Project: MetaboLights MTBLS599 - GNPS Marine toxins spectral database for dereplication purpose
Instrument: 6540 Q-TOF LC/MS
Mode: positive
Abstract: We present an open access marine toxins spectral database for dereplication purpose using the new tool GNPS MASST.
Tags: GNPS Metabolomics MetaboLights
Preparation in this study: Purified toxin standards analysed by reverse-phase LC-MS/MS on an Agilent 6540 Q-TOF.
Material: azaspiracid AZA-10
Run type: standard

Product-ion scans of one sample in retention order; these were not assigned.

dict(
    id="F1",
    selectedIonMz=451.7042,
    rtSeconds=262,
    m_z=[62.9285, 89.0592, 64.9264, 77.0382, 91.0536, 81.0694, 70.0646, 73.0279, 87.0438, 67.0536],
    h=[100.0, 85.5, 35.2, 33.5, 29.7, 28.0, 28.0, 26.0, 25.4, 25.0]
)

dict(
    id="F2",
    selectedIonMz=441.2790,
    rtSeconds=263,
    m_z=[62.9286, 89.0596, 77.0378, 70.0648, 64.9268, 67.0541, 91.0535, 87.0436, 81.0694, 73.0277],
    h=[100.0, 75.4, 44.9, 39.3, 37.6, 29.7, 27.7, 27.5, 25.4, 23.8]
)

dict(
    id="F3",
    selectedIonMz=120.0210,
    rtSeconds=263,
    m_z=[62.9286, 89.0589, 67.0536, 64.9265, 77.0382, 70.0650, 79.0538, 87.0434, 71.0485, 91.0529],
    h=[100.0, 86.3, 42.7, 41.6, 37.2, 35.7, 29.1, 25.2, 24.6, 23.4]
)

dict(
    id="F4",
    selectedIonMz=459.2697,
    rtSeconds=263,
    m_z=[62.9287, 89.0590, 64.9269, 70.0646, 81.0688, 77.0383, 87.0431, 67.0536, 73.0280, 91.0538],
    h=[100.0, 71.9, 43.8, 39.5, 33.9, 33.9, 33.0, 27.0, 26.4, 26.0]
)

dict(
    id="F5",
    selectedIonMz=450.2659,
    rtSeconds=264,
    m_z=[62.9285, 89.0592, 64.9267, 81.0687, 67.0539, 79.0538, 70.0647, 77.0380, 73.0282, 95.0847],
    h=[100.0, 72.7, 38.2, 33.5, 32.5, 31.6, 30.9, 30.5, 29.5, 23.4]
)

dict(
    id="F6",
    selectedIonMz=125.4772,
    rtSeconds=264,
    m_z=[62.9287, 89.0594, 73.0278, 64.9265, 77.0378, 70.0650, 79.0541, 67.0532, 87.0437, 91.0533],
    h=[100.0, 78.5, 38.4, 36.4, 33.4, 31.8, 29.2, 28.8, 27.6, 26.2]
)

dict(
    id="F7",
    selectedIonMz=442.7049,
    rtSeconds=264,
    m_z=[62.9284, 89.0592, 64.9264, 70.0647, 73.0278, 69.0691, 77.0380, 79.0538, 67.0533, 87.0430],
    h=[100.0, 71.8, 41.6, 38.0, 30.4, 30.3, 30.2, 28.2, 27.3, 25.3]
)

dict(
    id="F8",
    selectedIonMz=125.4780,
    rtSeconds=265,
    m_z=[62.9286, 89.0588, 64.9267, 77.0380, 70.0651, 69.0701, 67.0541, 91.0535, 87.0437, 79.0542],
    h=[100.0, 76.0, 40.3, 40.0, 38.0, 34.4, 33.4, 31.2, 30.2, 26.4]
)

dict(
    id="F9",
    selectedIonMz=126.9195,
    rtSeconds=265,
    m_z=[62.9287, 89.0590, 64.9268, 77.0378, 70.0649, 67.0536, 87.0433, 79.0539, 91.0532, 69.0695],
    h=[100.0, 73.9, 49.4, 47.6, 42.4, 41.8, 33.7, 25.7, 23.6, 22.9]
)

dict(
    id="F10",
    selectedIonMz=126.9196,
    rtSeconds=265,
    m_z=[62.9285, 89.0592, 64.9264, 91.0536, 79.0535, 67.0537, 87.0433, 73.0278, 70.0646, 77.0379],
    h=[100.0, 93.9, 45.7, 37.2, 34.4, 33.5, 31.1, 29.4, 29.3, 28.8]
)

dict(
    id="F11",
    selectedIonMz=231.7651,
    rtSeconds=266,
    m_z=[62.9286, 89.0593, 77.0382, 64.9265, 67.0536, 87.0434, 70.0648, 133.0854, 81.0692, 73.0282],
    h=[100.0, 91.7, 47.9, 42.7, 36.8, 34.4, 32.3, 28.7, 28.6, 26.8]
)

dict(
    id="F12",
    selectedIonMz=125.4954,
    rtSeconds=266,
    m_z=[62.9285, 89.0595, 64.9266, 77.0381, 67.0537, 79.0540, 70.0649, 73.0277, 87.0436, 91.0539],
    h=[100.0, 69.2, 40.0, 37.5, 32.5, 30.5, 30.2, 28.3, 27.7, 24.7]
)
